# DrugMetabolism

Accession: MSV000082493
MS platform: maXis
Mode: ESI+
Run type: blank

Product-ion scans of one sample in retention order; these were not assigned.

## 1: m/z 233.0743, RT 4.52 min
strong (>30%): 233.0783
medium (5-30%): 209.0519 209.0675 209.1104 210.0040 215.0222
weak (<5%): 128.9477 186.9623 197.0066 215.1386

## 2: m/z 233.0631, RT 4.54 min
strong (>30%): 105.0247 157.0508 169.9469 172.9214 187.9537 209.0619 210.0070 221.1478

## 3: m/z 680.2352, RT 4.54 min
strong (>30%): 337.1052 365.1353
medium (5-30%): 338.0980 339.1128 357.1695 366.1402 388.8998 632.9756 639.9541
weak (<5%): 248.0988 367.1492 422.0004 423.2964 424.0323 424.9976 518.2946 546.4064 582.6607 587.9827 617.3987 629.2767 631.9572

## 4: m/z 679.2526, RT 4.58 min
strong (>30%): 337.1044 365.1376
medium (5-30%): 149.0567 338.1051 365.0887 366.1393 498.1313
weak (<5%): 133.0903 233.0956 262.1140 339.2011 365.6512 367.1512 390.7581 453.1233 459.0434 527.9276 549.8201 570.3213 587.7029 615.4996 631.3253

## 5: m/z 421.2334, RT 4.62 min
strong (>30%): 421.2357
medium (5-30%): 166.1165 190.9768 291.0594 313.0592 321.1465 322.1480 324.2899 325.0081 326.2850 365.1342 380.4012 407.3163 415.0287
weak (<5%): 180.9861 222.2122 236.1039 276.8742 285.0113 295.1105 412.8752 419.4007

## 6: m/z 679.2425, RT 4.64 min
strong (>30%): 337.1096 365.1368 366.1453
medium (5-30%): 166.0886 279.8193 387.2007 391.0927 544.1404 596.0203 676.1900
weak (<5%): 126.0954 189.0652 280.1797 297.1278 310.2665 396.9333 407.1744 497.9845 595.3578 603.1590 641.6172 677.4511

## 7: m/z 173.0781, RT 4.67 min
strong (>30%): 173.0786
medium (5-30%): 125.9565 126.9794 130.9651 131.9263 133.9266 133.9734 140.0130 148.9740 149.9399 151.9331

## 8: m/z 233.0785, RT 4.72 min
strong (>30%): 233.0779
medium (5-30%): 161.0368 172.9213
weak (<5%): 130.9843 152.9299 181.0355

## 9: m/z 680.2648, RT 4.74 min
strong (>30%): 337.1059 365.1368
medium (5-30%): 338.1081 339.1010 366.1399 367.1482
weak (<5%): 124.0332 218.9201 244.1216 254.1343 321.2495 335.0170 341.0732 341.1706 365.2106 378.1269 409.0402 564.0654 579.0196 603.4691 618.0361 631.7526

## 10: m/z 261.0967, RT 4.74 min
strong (>30%): 107.9640 130.9935

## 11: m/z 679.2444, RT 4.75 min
strong (>30%): 337.1064 365.1362 366.1438
medium (5-30%): 248.0733 302.1059 338.1082 425.7956
weak (<5%): 163.0701 195.1355 206.9821 243.0987 318.9247 335.1760 339.1092 350.0760 400.1487 411.0144 432.8908 451.2958 475.0715 629.0801 634.0115

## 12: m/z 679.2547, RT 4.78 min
strong (>30%): 337.1027 365.1335
medium (5-30%): 146.0943 244.8971 255.1027 281.9070 327.0470 338.0956 365.0798 365.1834 366.1393 470.9461 529.0099 567.1452 668.0707
weak (<5%): 115.9638 179.0648 181.1132 216.9607 339.2920 529.9490 622.0148

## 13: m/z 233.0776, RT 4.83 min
strong (>30%): 233.0776
medium (5-30%): 179.1023 187.0024 188.9204 196.0225 203.1459 209.0632 209.9594

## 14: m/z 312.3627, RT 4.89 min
strong (>30%): 312.3632
medium (5-30%): 149.0553 257.0929
weak (<5%): 105.0286 161.0908 310.3113

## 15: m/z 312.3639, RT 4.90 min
strong (>30%): 149.0578 312.3641
medium (5-30%): 272.9727
weak (<5%): 193.1237 227.8211 241.1250 245.0794 257.9731 270.0630 295.0575 310.2150 310.3439

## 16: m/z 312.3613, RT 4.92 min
strong (>30%): 312.3625
medium (5-30%): 149.0606
weak (<5%): 99.0336 140.8790 145.1091 185.1311 249.1810 265.8942 289.2761 294.1715 309.9533

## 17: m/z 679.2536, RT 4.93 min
strong (>30%): 337.1031 365.1320
medium (5-30%): 338.1044 366.1389 677.4386
weak (<5%): 141.0886 164.9759 230.1369 271.9704 325.1551 337.2202 347.1207 382.2164 417.2447 470.7473 531.1014 541.2805 543.3556 630.2605 631.0037 637.2619 676.5010

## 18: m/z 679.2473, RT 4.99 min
strong (>30%): 337.1033 365.1366
medium (5-30%): 338.1112 338.1776 366.1407 367.1487
weak (<5%): 194.9435 255.1247 269.1917 309.0725 320.3293 338.0502 362.1144 363.8054 365.1878 386.8943 471.8460 633.8883 643.9953 676.5145 676.5908 677.4734

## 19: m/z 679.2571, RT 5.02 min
strong (>30%): 337.1065 365.1357
medium (5-30%): 338.1114 339.1173 366.1405 367.1408
weak (<5%): 99.9894 133.0840 189.0296 212.0960 237.0652 265.0910 298.2440 306.9249 341.2712 354.1667 365.0794 515.0034 608.3856 661.3669 665.4096 677.0073

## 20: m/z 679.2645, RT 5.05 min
strong (>30%): 337.1077 365.1355
medium (5-30%): 338.1044 366.1379 367.1382 677.4778
weak (<5%): 88.0429 133.0948 176.9958 197.0768 311.2938 339.1146 364.1696 365.0626 366.7403 388.0702 431.2804 503.2867 565.4677 607.3077 659.4727 677.4104

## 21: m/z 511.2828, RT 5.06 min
strong (>30%): 142.9354
medium (5-30%): 143.9345 144.9241 144.9549 160.9469 178.9970 397.2672 451.2638 487.0416
weak (<5%): 80.9417 133.0466 165.1304 214.9313 221.9945 243.8672 261.1070 294.9800 338.0828 410.2238 451.0419 465.0286 471.2470

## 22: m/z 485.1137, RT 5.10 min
strong (>30%): 485.1128
weak (<5%): 105.0280 143.0287 184.0746 225.0582 259.1381 267.1258 283.0549 291.1736 295.0649 302.0612 337.1029 348.9456 357.0727 358.2935 373.2343 375.0960 402.8553 423.3559 431.0877 441.0544 452.2674

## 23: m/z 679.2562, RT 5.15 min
strong (>30%): 337.1030 365.1370 366.1423
medium (5-30%): 338.1104 365.0713
weak (<5%): 142.9300 156.9979 184.0729 287.1338 297.9403 339.0962 360.2850 367.1403 369.3543 413.2768 451.1555 458.3361 462.3341 470.2104 513.2787 634.2173

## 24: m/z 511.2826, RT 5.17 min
strong (>30%): 142.9371
medium (5-30%): 144.9309 144.9457 160.9469 338.1101 508.6097 511.2785
weak (<5%): 121.9495 164.0785 196.9130 247.1497 258.9094 261.0674 370.2985 381.0310 399.7083 414.8919 451.1887 493.2647 495.3473

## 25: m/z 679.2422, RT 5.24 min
strong (>30%): 337.1058 365.1362
medium (5-30%): 338.1104 366.1390
weak (<5%): 138.0122 187.1196 193.9934 264.8322 290.9267 354.2974 365.0007 366.2247 367.1338 369.1899 370.3601 414.3839 435.0497 513.6710 530.2776 611.6094 676.4463 677.3184

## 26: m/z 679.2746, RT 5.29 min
strong (>30%): 337.1044 365.1368
medium (5-30%): 366.1412
weak (<5%): 174.0856 210.1084 219.0682 220.8377 249.9011 338.1136 339.0633 363.2998 367.1474 367.2429 368.2892 441.2061 572.9158 677.4611 677.5052

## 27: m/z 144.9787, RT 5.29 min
strong (>30%): 121.9626 144.9791
medium (5-30%): 123.9609 131.9607

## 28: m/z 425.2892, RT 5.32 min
strong (>30%): 425.2901
medium (5-30%): 87.0446 156.1080 169.1189 180.9974 181.0849 207.1003 245.2226 285.2779 339.1054 345.1256 360.8666 375.1585 380.2141
weak (<5%): 173.0761 185.8864 197.0728 238.2795 365.1075 384.8516 400.8606 423.2029

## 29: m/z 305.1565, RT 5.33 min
strong (>30%): 305.1562
medium (5-30%): 133.0774 239.0870 253.8916 261.1805 263.0256 303.1386 303.2237
weak (<5%): 265.0015 287.0087

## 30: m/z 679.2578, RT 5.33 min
strong (>30%): 365.1365
medium (5-30%): 337.1076 338.1085 366.1416
weak (<5%): 164.9190 279.2206 291.2073 313.0308 366.2022 367.1560 417.2777 507.4561 616.1226 625.8068 669.9431 677.4697

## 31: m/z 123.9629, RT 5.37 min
strong (>30%): 123.9627
medium (5-30%): 79.0326 122.0777

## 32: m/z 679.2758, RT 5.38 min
strong (>30%): 337.1045 365.1373
medium (5-30%): 338.1080 366.1424
weak (<5%): 99.0777 197.0840 218.1085 218.9428 249.1366 290.7703 356.7572 365.2231 366.0831 366.7973 367.1391 515.9359 557.7238 561.4799 601.9856 676.6450 676.7839 677.5786

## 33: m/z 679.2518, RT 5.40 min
strong (>30%): 337.1054 365.1343 366.1414
medium (5-30%): 117.0888 338.1079
weak (<5%): 89.0566 158.9810 194.9865 210.1148 232.9702 290.2477 329.0944 339.1491 341.1213 364.9888 367.1405 554.2625 627.4332 635.6501 637.6533 662.5421 677.4913

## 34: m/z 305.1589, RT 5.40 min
strong (>30%): 111.0756 176.9572 247.0568 303.1448 303.1828

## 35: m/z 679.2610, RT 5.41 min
strong (>30%): 337.1063 365.1359
medium (5-30%): 338.1116 366.1428
weak (<5%): 237.1092 367.1412 367.1965 484.7941

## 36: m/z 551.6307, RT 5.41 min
strong (>30%): 551.6325
medium (5-30%): 142.9375 196.0098 210.9872 212.8988 223.0657 228.8783 281.0793 282.2802 285.0018 333.2362 337.1036 373.0853 459.3868 471.7227 488.8620 508.0053 511.2766 513.2201 521.3240 530.0039 548.0403

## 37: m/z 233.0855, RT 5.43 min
strong (>30%): 159.9492 169.9499 197.8724 204.0750

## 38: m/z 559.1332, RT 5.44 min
strong (>30%): 559.1317
weak (<5%): 126.0210 206.9966 223.0639 225.0671 227.0601 230.1116 267.8935 297.0608 299.0611 307.1539 349.1794 355.0670 357.0700 359.0277 372.1007 373.1015 485.0223 513.4160 541.5191 549.4815 556.6035

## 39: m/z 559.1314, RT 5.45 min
strong (>30%): 559.1316
medium (5-30%): 223.0627 225.0632 373.1033
weak (<5%): 153.0905 211.1518 267.9994 269.0052 282.0473 285.8234 299.0601 299.0866 301.2168 355.0801 357.0744 358.0884 371.0979 372.1082 374.0997 404.8787 536.2317 551.2684

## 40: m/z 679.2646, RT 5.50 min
strong (>30%): 337.1023 365.1360 366.1426
medium (5-30%): 338.1047 367.1436
weak (<5%): 186.1191 224.1164 228.8725 235.0952 244.8310 273.1839 290.2181 310.8550 399.0217 411.0609 522.9770 545.4838 613.4752 634.7164 662.9366 677.0251 677.4665

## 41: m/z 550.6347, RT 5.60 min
strong (>30%): 550.6287
medium (5-30%): 547.4869
weak (<5%): 142.9259 157.1375 191.0316 211.0864 266.2330 271.1204 283.0179 299.3493 300.2791 305.1443 312.2678 324.0081 337.0962 338.1120 461.7288 489.9211 547.3963 548.0643 548.3008 548.6826

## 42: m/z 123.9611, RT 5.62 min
strong (>30%): 83.0581 84.0597 123.9634

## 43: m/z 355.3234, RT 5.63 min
strong (>30%): 331.3030
medium (5-30%): 76.9986 89.0354 95.0135 99.0591 101.0372 111.0417 117.0382 117.0655 135.0804 153.1659 181.1633 246.2406 271.2607 289.2568 293.0734 313.2920 313.3315 331.3402 332.3058 334.7622 355.3249

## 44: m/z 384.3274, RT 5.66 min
strong (>30%): 384.3321
medium (5-30%): 287.1281 333.0995
weak (<5%): 132.0441 145.0091 155.1099 157.1563 182.0554 229.1326 266.9686 281.1332 311.1030 328.9961 338.3433 339.3477 360.1984 369.9791 382.1108

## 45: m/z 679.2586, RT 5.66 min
strong (>30%): 337.1054 365.1379
medium (5-30%): 338.1093 366.1383
weak (<5%): 141.0630 224.2226 259.1220 325.2784 337.7498 351.1730 363.1721 365.0635 367.1472 368.1517 403.3355 425.1265 579.8101 604.4954 638.9729 676.5378 677.4689

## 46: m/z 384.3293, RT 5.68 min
strong (>30%): 384.3299
medium (5-30%): 197.0727 222.1028 287.1215 298.9793 302.9214 303.2986 338.3441 338.7701
weak (<5%): 133.0984 251.9086 303.0655 321.3098 343.0346 359.3153 360.8172 381.8267

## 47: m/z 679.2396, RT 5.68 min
strong (>30%): 337.1043 365.1378
medium (5-30%): 366.1367
weak (<5%): 338.1112 367.1423

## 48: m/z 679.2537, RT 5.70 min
strong (>30%): 337.1034 365.1371
medium (5-30%): 338.1115 366.1411
weak (<5%): 339.1052 367.1430 368.1594 493.3271

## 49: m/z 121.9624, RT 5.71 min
strong (>30%): 121.9622
medium (5-30%): 98.0007 110.5107

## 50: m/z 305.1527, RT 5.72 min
strong (>30%): 305.1569
weak (<5%): 107.9662 155.9349 187.0939 242.1187 245.1299 287.1611 303.1224

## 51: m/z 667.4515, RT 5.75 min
strong (>30%): 667.4540
medium (5-30%): 101.0902 152.9986 232.1007 254.1435 271.9246 277.1142 296.1593 309.2730 312.3020 322.1970 326.2368 352.8485 391.3191 459.2958 553.3362 612.1230 624.3115 643.5795 654.5676 665.5699 665.9515

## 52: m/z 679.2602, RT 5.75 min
strong (>30%): 337.1041 365.1377
medium (5-30%): 338.1080 366.1393
weak (<5%): 103.0722 204.1526 243.0945 243.1173 353.2844 366.0600 367.1411 496.8073 677.3079 677.4607

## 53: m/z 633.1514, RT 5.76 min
strong (>30%): 633.1487
medium (5-30%): 223.0656 371.1026 372.1075 373.1027
weak (<5%): 224.0635 227.0383 285.0065 287.0157 297.0804 299.0644 300.0617 355.0703 356.0837 357.0641 358.0470 358.0736 359.0259 374.0991 375.0969 511.8364 630.1912

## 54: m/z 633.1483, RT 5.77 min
strong (>30%): 633.1488
medium (5-30%): 99.0761 117.0908 223.0585 225.0584 244.1669 301.0573 314.2884 355.0686 356.0941 357.0623 371.0988 372.1058 373.0924 385.1785 431.0807 447.1135 630.5232 631.2886 631.4824
weak (<5%): 137.0946 496.3270

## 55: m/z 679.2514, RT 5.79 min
strong (>30%): 337.1024 365.1356
medium (5-30%): 338.1074 366.1398
weak (<5%): 215.1430 247.8301 352.1846 365.0723 367.1438 677.5639

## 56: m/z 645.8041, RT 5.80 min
strong (>30%): 117.0873 175.1311 233.1773 337.1060 643.5834
medium (5-30%): 99.0766 108.0789 115.0746 116.0753 152.9954 157.1191 166.1268 171.0153 173.1189 215.1561 291.2298 307.6939 367.2756 391.2998 406.2916 642.5038 643.1808

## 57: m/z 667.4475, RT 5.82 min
strong (>30%): 667.4500
medium (5-30%): 137.1011 138.0919 193.7707 193.9881 204.0861 204.1540 277.2740 311.3056 337.1096 365.1339 391.3242 445.7805 447.8028 505.3499 608.3813 644.5913 662.2993 663.5397 664.5090 665.4435 665.5408

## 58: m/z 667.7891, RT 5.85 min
strong (>30%): 667.7909
medium (5-30%): 101.0935 157.1151 173.0809 175.1375 233.1676 244.1631 267.1795 273.1767 325.0742 329.1877 337.1068 344.0297 357.2753 391.3031 429.0816 447.2944 508.9011 643.5853 644.5956 663.1941 665.2445

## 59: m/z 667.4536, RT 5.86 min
strong (>30%): 667.4504
medium (5-30%): 94.0666 166.1280 175.1283 311.2909 337.0997 338.1167 344.8893 351.2149 353.1553 353.3276 390.7471 414.2057 466.3069 487.8540 563.3777 621.4199 643.5690 647.1667 665.2401 665.5361 665.6064

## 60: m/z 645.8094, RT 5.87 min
strong (>30%): 108.0821 115.0721 117.0872 137.1043 166.1240 175.1320 233.1752 337.1049
medium (5-30%): 87.0392 99.0707 101.0932 157.1169 204.1462 217.1071 234.1766 291.2162 349.2592 350.2764 391.3184 393.0531 541.4021 643.5779
